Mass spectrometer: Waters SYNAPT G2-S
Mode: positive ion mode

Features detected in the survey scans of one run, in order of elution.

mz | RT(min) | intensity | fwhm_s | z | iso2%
152.063 | 5.93 | 1.2e3 | 46 | - | -
385.182 | 5.93 | 1.1e3 | 41 | - | -
229.122 | 5.99 | 2.7e3 | 16 | - | -
183.117 | 5.99 | 2.5e3 | 45 | - | -
263.126 | 5.99 | 2.5e3 | 33 | - | -
123.081 | 5.99 | 2.2e3 | 25 | - | -
319.152 | 5.99 | 2.0e3 | 17 | - | -
187.111 | 5.99 | 1.2e3 | 37 | - | -
199.112 | 5.99 | 1.2e3 | 32 | - | -
469.170 | 5.99 | 1.2e3 | 29 | - | -
122.027 | 5.99 | 1.0e3 | 29 | - | -
255.156 | 5.99 | 9.7e2 | 41 | - | -
427.156 | 6.07 | 2.7e3 | 29 | - | -
273.110 | 6.07 | 2.6e3 | 46 | - | -
471.160 | 6.07 | 1.5e3 | 25 | - | -
332.184 | 6.13 | 3.4e3 | 37 | - | -
129.068 | 6.13 | 3.0e3 | 70 | - | -
161.096 | 6.13 | 2.5e3 | 62 | - | -
219.138 | 6.21 | 3.1e3 | 63 | - | -
429.171 | 6.21 | 2.7e3 | 24 | - | -
363.178 | 6.21 | 2.6e3 | 58 | - | -
177.164 | 6.21 | 2.3e3 | 29 | - | -
121.065 | 6.21 | 1.8e3 | 55 | - | -
322.200 | 6.21 | 1.7e3 | 62 | - | -
179.107 | 6.21 | 1.4e3 | 42 | - | -
141.019 | 6.21 | 9.4e2 | 21 | - | -
145.102 | 6.28 | 3.3e3 | 50 | - | -
177.128 | 6.28 | 3.2e3 | 41 | - | -
181.086 | 6.28 | 2.5e3 | 63 | - | -
251.179 | 6.28 | 2.4e3 | 33 | - | -
305.136 | 6.28 | 2.2e3 | 34 | - | -
161.060 | 6.28 | 1.6e3 | 34 | - | -
307.152 | 6.28 | 1.3e3 | 37 | - | -
201.164 | 6.36 | 3.4e3 | 75 | - | -
203.143 | 6.36 | 2.9e3 | 79 | - | -
171.117 | 6.36 | 2.4e3 | 66 | - | -
285.183 | 6.36 | 2.4e3 | 29 | - | -
335.146 | 6.36 | 2.2e3 | 24 | - | -
157.101 | 6.36 | 2.1e3 | 58 | - | -
213.163 | 6.36 | 2.1e3 | 38 | - | -
290.175 | 6.36 | 1.8e3 | 21 | - | -
211.148 | 6.36 | 1.7e3 | 53 | - | -
185.133 | 6.36 | 1.7e3 | 67 | - | -
265.179 | 6.42 | 2.4e3 | 58 | - | -
303.158 | 6.42 | 2.3e3 | 41 | - | -
128.062 | 6.42 | 2.3e3 | 63 | - | -
163.112 | 6.42 | 2.1e3 | 50 | - | -
367.209 | 6.42 | 2.1e3 | 67 | - | -
273.184 | 6.42 | 1.8e3 | 58 | - | -
143.049 | 6.42 | 1.7e3 | 34 | - | -
164.038 | 6.42 | 1.7e3 | 41 | - | -
351.214 | 6.42 | 1.2e3 | 50 | - | -
527.243 | 6.42 | 1.2e3 | 33 | - | -
449.176 | 6.48 | 2.9e3 | 33 | - | -
337.162 | 6.48 | 2.6e3 | 62 | - | -
147.080 | 6.48 | 2.4e3 | 41 | - | -
171.045 | 6.48 | 2.3e3 | 29 | - | -
509.271 | 6.48 | 2.3e3 | 41 | - | -
427.193 | 6.48 | 2.3e3 | 43 | - | -
172.976 | 6.48 | 2.2e3 | 55 | - | -
305.173 | 6.48 | 1.7e3 | 67 | - | -
232.997 | 6.48 | 1.4e3 | 45 | - | -
351.178 | 6.48 | 1.3e3 | 91 | - | -
221.153 | 6.56 | 3.0e3 | 70 | - | -
591.275 | 6.56 | 2.3e3 | 29 | - | -
319.153 | 6.56 | 1.9e3 | 38 | - | -
301.161 | 6.56 | 1.8e3 | 58 | - | -
143.086 | 6.56 | 1.7e3 | 92 | - | -
333.205 | 6.56 | 1.6e3 | 50 | - | -
241.195 | 6.56 | 1.6e3 | 50 | - | -
275.200 | 6.56 | 1.5e3 | 46 | - | -
315.195 | 6.56 | 1.3e3 | 38 | - | -
393.188 | 6.56 | 1.2e3 | 29 | - | -
297.221 | 6.62 | 3.3e3 | 21 | - | -
245.153 | 6.62 | 2.6e3 | 29 | - | -
339.178 | 6.62 | 2.2e3 | 46 | - | -
553.259 | 6.62 | 2.0e3 | 45 | - | -
371.257 | 6.62 | 1.7e3 | 33 | - | -
229.157 | 6.62 | 1.5e3 | 50 | - | -
231.174 | 6.62 | 1.2e3 | 50 | - | -
287.163 | 6.62 | 1.0e3 | 58 | - | -
109.102 | 6.70 | 3.4e3 | 66 | - | -
353.193 | 6.70 | 2.6e3 | 45 | - | -
377.193 | 6.70 | 2.3e3 | 70 | - | -
291.157 | 6.70 | 2.2e3 | 21 | - | -
307.188 | 6.70 | 2.2e3 | 33 | - | -
261.147 | 6.70 | 2.1e3 | 70 | - | -
249.185 | 6.70 | 2.1e3 | 79 | - | -
175.148 | 6.70 | 1.9e3 | 70 | - | -
207.138 | 6.70 | 1.5e3 | 104 | - | -
379.173 | 6.70 | 1.5e3 | 66 | - | -
259.169 | 6.70 | 1.3e3 | 45 | - | -
118.065 | 6.76 | 3.1e3 | 58 | - | -
393.224 | 6.76 | 2.8e3 | 50 | - | -
173.132 | 6.76 | 2.5e3 | 67 | - | -
373.273 | 6.76 | 2.5e3 | 41 | - | -
535.250 | 6.76 | 2.5e3 | 24 | - | -
227.070 | 6.76 | 2.5e3 | 24 | - | -
521.271 | 6.76 | 2.1e3 | 16 | - | -
395.204 | 6.76 | 1.5e3 | 45 | - | -
261.184 | 6.76 | 1.5e3 | 53 | - | -
347.184 | 6.76 | 1.4e3 | 37 | - | -
509.235 | 6.84 | 3.4e3 | 16 | - | -
233.153 | 6.84 | 2.5e3 | 84 | - | -
319.190 | 6.84 | 2.3e3 | 16 | - | -
309.167 | 6.84 | 2.3e3 | 41 | - | -
425.214 | 6.84 | 2.1e3 | 24 | - | -
137.096 | 6.84 | 1.5e3 | 79 | - | -
215.180 | 6.84 | 1.4e3 | 50 | - | -
243.210 | 6.84 | 1.4e3 | 29 | - | -
209.154 | 6.84 | 1.2e3 | 21 | - | -
355.208 | 6.91 | 2.9e3 | 41 | - | -
324.120 | 6.91 | 2.7e3 | 21 | - | -
323.183 | 6.91 | 2.2e3 | 58 | - | -
395.239 | 6.91 | 2.1e3 | 53 | - | -
537.266 | 6.91 | 1.8e3 | 20 | - | -
317.210 | 6.91 | 1.8e3 | 24 | - | -
377.229 | 6.91 | 1.6e3 | 37 | - | -
311.147 | 6.96 | 3.3e3 | 87 | - | -
409.219 | 6.96 | 3.2e3 | 45 | - | -
523.250 | 6.96 | 2.4e3 | 24 | - | -
455.224 | 6.96 | 2.3e3 | 21 | - | -
427.230 | 6.96 | 2.0e3 | 32 | - | -
375.214 | 6.96 | 1.1e3 | 32 | - | -
379.209 | 6.96 | 9.1e2 | 34 | - | -
213.146 | 7.05 | 3.1e3 | 29 | - | -
199.148 | 7.05 | 2.6e3 | 58 | - | -
609.361 | 7.05 | 2.5e3 | 25 | - | -
567.275 | 7.05 | 2.5e3 | 20 | - | -
631.342 | 7.05 | 2.3e3 | 17 | - | -
353.247 | 7.05 | 2.1e3 | 20 | - | -
533.234 | 7.05 | 2.0e3 | 25 | - | -
483.215 | 7.05 | 8.2e2 | 25 | - | -
457.237 | 7.05 | 6.3e2 | 25 | - | -
379.245 | 7.11 | 1.8e3 | 37 | - | -
331.190 | 7.11 | 1.0e3 | 29 | - | -
273.147 | 7.11 | 9.6e2 | 24 | - | -
437.253 | 7.19 | 3.3e3 | 17 | - | -
467.223 | 7.19 | 2.8e3 | 20 | - | -
519.256 | 7.19 | 1.7e3 | 22 | - | -
464.282 | 7.19 | 1.6e3 | 24 | - | -
337.236 | 7.19 | 1.5e3 | 24 | - | -
469.204 | 7.19 | 1.5e3 | 37 | - | -
419.240 | 7.19 | 1.4e3 | 36 | - | -
140.069 | 7.19 | 1.4e3 | 45 | - | -
471.220 | 7.19 | 1.2e3 | 17 | - | -
319.226 | 7.19 | 9.3e2 | 37 | - | -
527.317 | 7.19 | 9.3e2 | 17 | - | -
293.211 | 7.19 | 9.1e2 | 24 | - | -
483.254 | 7.19 | 8.7e2 | 25 | - | -
493.241 | 7.19 | 8.6e2 | 37 | - | -
229.195 | 7.19 | 6.6e2 | 25 | - | -
125.986 | 7.19 | 6.2e2 | 37 | - | -
431.246 | 7.19 | 5.8e2 | 25 | - | -
144.992 | 7.19 | 5.7e2 | 48 | - | -
523.286 | 7.24 | 2.1e3 | 32 | - | -
412.305 | 7.24 | 9.4e2 | 40 | - | -
491.259 | 7.24 | 9.2e2 | 20 | - | -
271.188 | 7.32 | 2.8e3 | 20 | - | -
495.256 | 7.32 | 2.0e3 | 24 | - | -
383.167 | 7.32 | 1.5e3 | 28 | - | -
635.378 | 7.32 | 5.8e2 | 12 | - | -
422.255 | 7.32 | 5.1e2 | 20 | - | -
203.179 | 7.38 | 2.7e3 | 83 | - | -
465.209 | 7.38 | 2.5e3 | 15 | - | -
469.239 | 7.38 | 1.4e3 | 33 | - | -
559.248 | 7.38 | 7.6e2 | 28 | - | -
481.281 | 7.38 | 7.5e2 | 20 | - | -
417.151 | 7.38 | 6.7e2 | 24 | - | -
407.204 | 7.38 | 5.6e2 | 32 | - | -
347.220 | 7.38 | 4.6e2 | 28 | - | -
419.202 | 7.44 | 3.2e3 | 15 | 1 | -
507.255 | 7.44 | 1.6e3 | 15 | - | -
441.186 | 7.44 | 1.1e3 | 15 | - | -
361.199 | 7.44 | 5.9e2 | 20 | - | -
421.255 | 7.44 | 5.0e2 | 28 | - | -
449.251 | 7.52 | 3.4e3 | 16 | - | -
414.299 | 7.52 | 3.2e3 | 25 | - | -
537.301 | 7.52 | 2.8e3 | 16 | 1 | -
405.223 | 7.52 | 2.1e3 | 20 | - | -
497.269 | 7.52 | 7.7e2 | 20 | - | -
457.276 | 7.58 | 1.1e3 | 33 | - | -
581.328 | 7.58 | 5.7e2 | 25 | - | -
209.117 | 7.66 | 2.0e3 | 13 | - | -
471.249 | 7.66 | 5.0e2 | 28 | - | -
219.175 | 7.71 | 2.3e3 | 28 | - | -
350.253 | 7.79 | 2.4e3 | 28 | 1 | -
421.218 | 7.79 | 2.1e3 | 28 | - | -
301.141 | 7.79 | 1.3e3 | 28 | - | -
229.138 | 7.79 | 7.2e2 | 36 | - | -
331.208 | 7.79 | 6.9e2 | 20 | - | -
293.172 | 7.79 | 4.9e2 | 36 | - | -
140.994 | 7.79 | 4.6e2 | 96 | - | -
237.147 | 7.79 | 4.6e2 | 48 | - | -
205.195 | 7.79 | 4.0e2 | 33 | - | -
507.291 | 7.79 | 2.6e2 | 25 | - | -
142.988 | 7.79 | 2.3e2 | 28 | - | -
259.167 | 7.85 | 8.2e2 | 16 | - | -
117.960 | 7.91 | 7.0e2 | 101 | - | -
311.219 | 7.91 | 3.5e2 | 20 | - | -
134.071 | 7.91 | 2.7e2 | 35 | - | -
337.234 | 7.99 | 1.7e3 | 23 | - | -
304.299 | 7.99 | 1.4e3 | 16 | - | -
239.161 | 7.99 | 1.0e3 | 15 | - | -
285.203 | 7.99 | 8.0e2 | 28 | - | -
153.065 | 7.99 | 5.8e2 | 20 | - | -
230.143 | 7.99 | 5.0e2 | 28 | - | -
186.185 | 7.99 | 4.5e2 | 20 | - | -
207.112 | 7.99 | 4.1e2 | 33 | - | -
185.115 | 7.99 | 3.0e2 | 84 | - | -
321.242 | 7.99 | 2.0e2 | 48 | - | -
307.188 | 8.04 | 2.1e3 | 16 | - | -
375.213 | 8.12 | 2.2e3 | 21 | - | -
115.965 | 8.12 | 1.7e3 | 124 | - | -
466.298 | 8.12 | 6.0e2 | 39 | 1 | -
100.510 | 8.12 | 4.7e2 | 105 | - | -
337.238 | 8.12 | 3.5e2 | 39 | - | -
305.210 | 8.12 | 3.2e2 | 36 | - | -
193.131 | 8.12 | 3.0e2 | 44 | - | -
133.975 | 8.12 | 2.9e2 | 36 | - | -
132.056 | 8.12 | 2.5e2 | 61 | - | -
215.090 | 8.12 | 1.9e2 | 31 | - | -
100.957 | 8.18 | 2.1e3 | 109 | - | -
141.984 | 8.18 | 1.8e3 | 117 | - | -
286.309 | 8.18 | 1.1e3 | 16 | - | -
351.213 | 8.18 | 7.7e2 | 33 | - | -
194.117 | 8.18 | 6.4e2 | 40 | - | -
367.245 | 8.18 | 5.0e2 | 24 | - | -
112.967 | 8.18 | 3.5e2 | 20 | - | -
167.987 | 8.18 | 2.7e2 | 44 | - | -
124.965 | 8.26 | 1.4e3 | 101 | - | -
249.183 | 8.26 | 1.2e3 | 20 | - | -
271.189 | 8.26 | 7.7e2 | 15 | - | -
436.345 | 8.26 | 7.6e2 | 24 | - | -
466.292 | 8.26 | 2.8e2 | 39 | - | -
226.160 | 8.26 | 2.3e2 | 24 | - | -
289.126 | 8.26 | 2.3e2 | 56 | - | -
118.975 | 8.26 | 1.7e2 | 48 | - | -
189.116 | 8.26 | 1.6e2 | 24 | - | -
315.195 | 8.32 | 2.3e3 | 28 | - | -
405.173 | 8.32 | 2.1e2 | 31 | - | -
337.108 | 8.37 | 4.0e2 | 23 | - | -
104.071 | 8.37 | 2.7e2 | 41 | - | -
297.238 | 8.37 | 2.3e2 | 24 | - | -
215.889 | 8.37 | 2.3e2 | 31 | - | -
101.957 | 8.37 | 1.9e2 | 36 | - | -
126.960 | 8.45 | 6.3e2 | 81 | - | -
157.083 | 8.45 | 3.0e2 | 28 | - | -
263.198 | 8.51 | 7.8e2 | 25 | - | -
158.096 | 8.51 | 1.7e2 | 28 | - | -
105.034 | 8.59 | 9.6e2 | 20 | - | -
163.075 | 8.59 | 8.5e2 | 28 | - | -
313.235 | 8.64 | 2.2e3 | 23 | - | -
335.219 | 8.64 | 2.2e3 | 16 | - | -
654.383 | 8.64 | 1.2e3 | 20 | - | -
165.991 | 8.64 | 5.3e2 | 76 | - | -
194.120 | 8.64 | 4.6e2 | 56 | - | -
102.955 | 8.64 | 4.2e2 | 104 | - | -
143.960 | 8.64 | 3.7e2 | 68 | - | -
522.304 | 8.72 | 2.1e3 | 12 | - | -
581.338 | 8.72 | 1.9e3 | 28 | - | -
579.353 | 8.72 | 1.8e3 | 17 | - | -
279.192 | 8.72 | 1.2e3 | 23 | - | -
669.383 | 8.78 | 3.0e3 | 17 | - | -
684.408 | 8.78 | 3.0e3 | 17 | - | -
149.024 | 8.78 | 1.8e3 | 23 | - | -
277.213 | 8.78 | 1.0e3 | 25 | - | -
319.224 | 8.78 | 4.3e2 | 60 | - | -
349.235 | 8.78 | 3.8e2 | 33 | - | -
331.209 | 8.78 | 3.6e2 | 23 | - | -
647.367 | 8.84 | 3.1e3 | 15 | - | -
610.347 | 8.84 | 6.2e2 | 28 | - | -
214.217 | 8.84 | 5.9e2 | 28 | - | -
816.514 | 8.92 | 3.2e3 | 13 | - | -
529.316 | 8.92 | 2.0e3 | 20 | - | -
133.086 | 8.92 | 4.4e2 | 32 | - | -
638.387 | 8.92 | 3.7e2 | 20 | - | -
810.555 | 8.98 | 2.2e3 | 13 | - | -
283.224 | 8.98 | 1.9e3 | 12 | - | -
327.251 | 8.98 | 1.3e3 | 20 | - | -
676.391 | 8.98 | 4.5e2 | 28 | - | -
313.213 | 9.06 | 2.5e3 | 28 | - | -
590.425 | 9.06 | 1.5e3 | 17 | - | -
327.099 | 9.06 | 1.4e3 | 13 | - | -
345.238 | 9.06 | 5.1e2 | 24 | - | -
339.288 | 9.12 | 3.0e3 | 12 | - | -
363.250 | 9.12 | 2.0e3 | 13 | - | -
546.279 | 9.12 | 1.5e3 | 12 | - | -
309.204 | 9.12 | 1.2e3 | 24 | - | -
350.266 | 9.12 | 8.9e2 | 20 | - | -
343.131 | 9.12 | 7.0e2 | 40 | - | -
619.436 | 9.12 | 4.9e2 | 41 | - | -
413.267 | 9.20 | 1.4e3 | 40 | - | -
399.212 | 9.20 | 5.9e2 | 20 | - | -
307.224 | 9.20 | 5.1e2 | 20 | - | -
200.184 | 9.20 | 2.3e2 | 28 | - | -
152.022 | 9.25 | 7.2e2 | 76 | - | -
378.897 | 9.25 | 3.4e2 | 15 | - | -
263.236 | 9.25 | 3.3e2 | 32 | - | -
389.265 | 9.25 | 2.8e2 | 20 | - | -
517.368 | 9.31 | 1.7e3 | 25 | - | -
443.332 | 9.31 | 1.1e3 | 32 | - | -
305.245 | 9.31 | 8.8e2 | 28 | - | -
444.337 | 9.31 | 6.3e2 | 12 | - | -
156.042 | 9.31 | 5.9e2 | 140 | - | -
343.221 | 9.31 | 3.7e2 | 45 | - | -
274.795 | 9.31 | 3.3e2 | 20 | - | -
164.930 | 9.31 | 3.2e2 | 84 | - | -
398.240 | 9.39 | 4.2e2 | 117 | - | -
150.128 | 9.39 | 2.9e2 | 25 | - | -
171.149 | 9.45 | 1.9e3 | 117 | - | -
187.126 | 9.45 | 1.2e3 | 120 | - | -
385.293 | 9.45 | 1.1e3 | 36 | - | -
351.250 | 9.45 | 7.9e2 | 20 | - | -
145.105 | 9.45 | 6.7e2 | 104 | - | -
622.466 | 9.45 | 6.1e2 | 28 | - | -
220.112 | 9.45 | 5.9e2 | 81 | - | -
445.169 | 9.45 | 5.7e2 | 23 | - | -
319.260 | 9.45 | 5.5e2 | 25 | - | -
157.084 | 9.45 | 3.3e2 | 45 | - | -
240.004 | 9.45 | 2.3e2 | 28 | - | -
371.255 | 9.53 | 2.5e3 | 16 | - | -
399.307 | 9.53 | 1.6e3 | 28 | 1 | -
383.276 | 9.53 | 1.3e3 | 13 | - | -
427.301 | 9.53 | 1.0e3 | 25 | - | -
185.115 | 9.53 | 4.7e2 | 80 | - | -
258.821 | 9.53 | 4.6e2 | 45 | - | -
242.847 | 9.53 | 4.6e2 | 33 | - | -
229.155 | 9.53 | 4.1e2 | 84 | - | -
132.079 | 9.53 | 3.8e2 | 45 | - | -
338.342 | 9.53 | 3.8e2 | 48 | - | -
329.229 | 9.53 | 3.7e2 | 51 | - | -
308.206 | 9.53 | 3.0e2 | 56 | - | -
577.246 | 9.53 | 2.7e2 | 84 | - | -
413.288 | 9.53 | 2.5e2 | 32 | - | -
256.264 | 9.59 | 1.8e3 | 16 | - | -
301.075 | 9.59 | 1.4e3 | 223 | 1 | -
360.243 | 9.59 | 1.2e3 | 84 | - | -
487.360 | 9.59 | 1.1e3 | 32 | - | -
216.837 | 9.59 | 1.0e3 | 45 | - | -
252.876 | 9.59 | 7.5e2 | 64 | - | -
160.097 | 9.59 | 5.7e2 | 56 | - | -
304.299 | 9.59 | 5.6e2 | 71 | - | -
339.248 | 9.59 | 4.8e2 | 36 | - | -
399.247 | 9.59 | 3.2e2 | 40 | - | -
333.334 | 9.59 | 2.9e2 | 28 | - | -
221.162 | 9.59 | 2.9e2 | 53 | - | -
188.119 | 9.59 | 2.6e2 | 45 | - | -
231.100 | 9.59 | 2.0e2 | 32 | - | -
166.084 | 9.67 | 2.3e3 | 156 | - | -
114.066 | 9.67 | 1.9e3 | 145 | - | -
200.863 | 9.67 | 1.4e3 | 68 | - | -
230.248 | 9.67 | 1.2e3 | 172 | - | -
171.100 | 9.67 | 1.0e3 | 199 | - | -
213.146 | 9.67 | 8.9e2 | 92 | - | -
282.279 | 9.67 | 8.4e2 | 15 | - | -
703.573 | 9.67 | 8.0e2 | 20 | - | -
136.048 | 9.67 | 7.0e2 | 65 | - | -
150.103 | 9.67 | 6.6e2 | 180 | - | -
274.169 | 9.67 | 5.7e2 | 73 | - | -
239.089 | 9.67 | 5.3e2 | 157 | - | -
320.863 | 9.67 | 5.3e2 | 51 | - | -
357.203 | 9.67 | 5.0e2 | 33 | - | -
187.094 | 9.67 | 4.7e2 | 35 | - | -
333.094 | 9.67 | 4.2e2 | 52 | - | -
190.109 | 9.67 | 3.7e2 | 25 | - | -
365.105 | 9.67 | 3.4e2 | 76 | - | -
136.076 | 9.67 | 3.1e2 | 81 | - | -
114.092 | 9.67 | 2.9e2 | 116 | - | -
498.896 | 9.67 | 2.6e2 | 36 | - | -
158.030 | 9.67 | 2.5e2 | 40 | - | -
202.861 | 9.67 | 2.5e2 | 56 | - | -
184.889 | 9.72 | 2.2e3 | 71 | - | -
199.181 | 9.72 | 1.2e3 | 271 | - | -
257.136 | 9.72 | 1.2e3 | 246 | - | -
270.279 | 9.72 | 9.1e2 | 20 | - | -
236.167 | 9.72 | 8.6e2 | 129 | - | -
402.356 | 9.72 | 5.8e2 | 124 | - | -
595.345 | 9.72 | 4.5e2 | 32 | - | -
360.362 | 9.72 | 4.1e2 | 119 | - | -
307.188 | 9.72 | 4.0e2 | 97 | - | -
610.188 | 9.72 | 3.8e2 | 40 | - | -
185.889 | 9.72 | 3.7e2 | 61 | - | -
441.296 | 9.72 | 3.7e2 | 60 | - | -
179.118 | 9.72 | 3.2e2 | 136 | - | -
246.205 | 9.72 | 3.2e2 | 28 | - | -
268.850 | 9.78 | 7.5e2 | 88 | - | -
224.029 | 9.78 | 6.8e2 | 168 | - | -
336.837 | 9.78 | 5.3e2 | 68 | - | -
193.132 | 9.78 | 4.9e2 | 109 | - | -
284.814 | 9.78 | 3.8e2 | 36 | - | -
289.125 | 9.78 | 3.8e2 | 69 | - | -
189.052 | 9.78 | 3.2e2 | 81 | - | -
287.145 | 9.78 | 2.8e2 | 64 | - | -
640.822 | 9.78 | 2.5e2 | 25 | - | -
299.104 | 9.78 | 2.3e2 | 20 | - | -
181.111 | 9.78 | 2.3e2 | 56 | - | -
201.073 | 9.86 | 1.0e3 | 125 | - | -
243.120 | 9.86 | 8.2e2 | 255 | - | -
545.402 | 9.86 | 5.3e2 | 16 | - | -
